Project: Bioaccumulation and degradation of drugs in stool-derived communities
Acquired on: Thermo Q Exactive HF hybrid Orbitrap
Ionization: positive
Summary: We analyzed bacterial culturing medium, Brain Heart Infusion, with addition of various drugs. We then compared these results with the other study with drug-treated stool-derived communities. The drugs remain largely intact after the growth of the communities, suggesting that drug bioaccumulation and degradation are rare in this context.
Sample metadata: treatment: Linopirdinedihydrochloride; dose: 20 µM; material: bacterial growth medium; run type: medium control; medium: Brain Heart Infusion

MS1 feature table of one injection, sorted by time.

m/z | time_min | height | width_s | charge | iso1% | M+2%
255.159 | 0.41 | 3.9e5 | 2 | - | - | -
149.117 | 0.42 | 3.4e6 | 2 | - | - | -
311.185 | 0.42 | 2.7e6 | 1 | - | - | -
151.075 | 0.42 | 1.8e6 | 2 | - | - | -
73.065 | 0.42 | 1.7e6 | 2 | - | - | -
473.265 | 0.42 | 1.7e6 | 2 | - | - | -
146.060 | 0.42 | 1.4e6 | 2 | - | - | -
229.134 | 0.42 | 1.2e6 | 2 | - | - | -
133.065 | 0.42 | 1.2e6 | 2 | - | - | -
218.118 | 0.42 | 1.1e6 | 2 | - | - | -
164.107 | 0.42 | 9.6e5 | 3 | - | - | -
228.196 | 0.42 | 7.3e5 | 2 | - | - | -
236.128 | 0.42 | 6.5e5 | 3 | - | - | -
95.086 | 0.42 | 4.1e5 | 3 | - | - | -
227.175 | 0.42 | 3.3e6 | 2 | - | - | -
111.020 | 0.42 | 3.1e6 | 6 | - | - | -
207.186 | 0.42 | 3.1e6 | 1 | - | - | -
231.093 | 0.42 | 2.8e6 | 1 | - | - | -
430.200 | 0.42 | 2.7e6 | 1 | - | - | -
110.522 | 0.42 | 2.6e6 | 2 | - | - | -
224.012 | 0.42 | 2.6e6 | 7 | - | - | -
138.091 | 0.42 | 2.6e6 | 2 | - | - | -
368.127 | 0.42 | 2.4e6 | 1 | - | - | -
422.347 | 0.42 | 2.1e6 | 1 | - | - | -
533.127 | 0.42 | 2.0e6 | 1 | - | - | -
223.988 | 0.42 | 1.8e6 | 13 | - | - | -
184.133 | 0.42 | 1.8e6 | 2 | - | - | -
124.095 | 0.42 | 1.7e6 | 2 | - | - | -
267.170 | 0.42 | 1.5e6 | 1 | - | - | -
170.118 | 0.42 | 1.4e6 | 2 | - | - | -
102.055 | 0.42 | 1.3e6 | 2 | - | - | -
230.118 | 0.42 | 1.2e6 | 2 | - | - | -
102.092 | 0.42 | 1.2e6 | 2 | - | - | -
169.977 | 0.42 | 1.2e6 | 7 | - | - | -
256.159 | 0.42 | 1.2e6 | 1 | - | - | -
166.123 | 0.42 | 1.2e6 | 2 | - | - | -
242.284 | 0.42 | 1.2e6 | 1 | - | - | -
251.185 | 0.42 | 1.1e6 | 2 | - | - | -
311.069 | 0.42 | 1.1e6 | 1 | - | - | -
140.071 | 0.42 | 9.8e5 | 3 | - | - | -
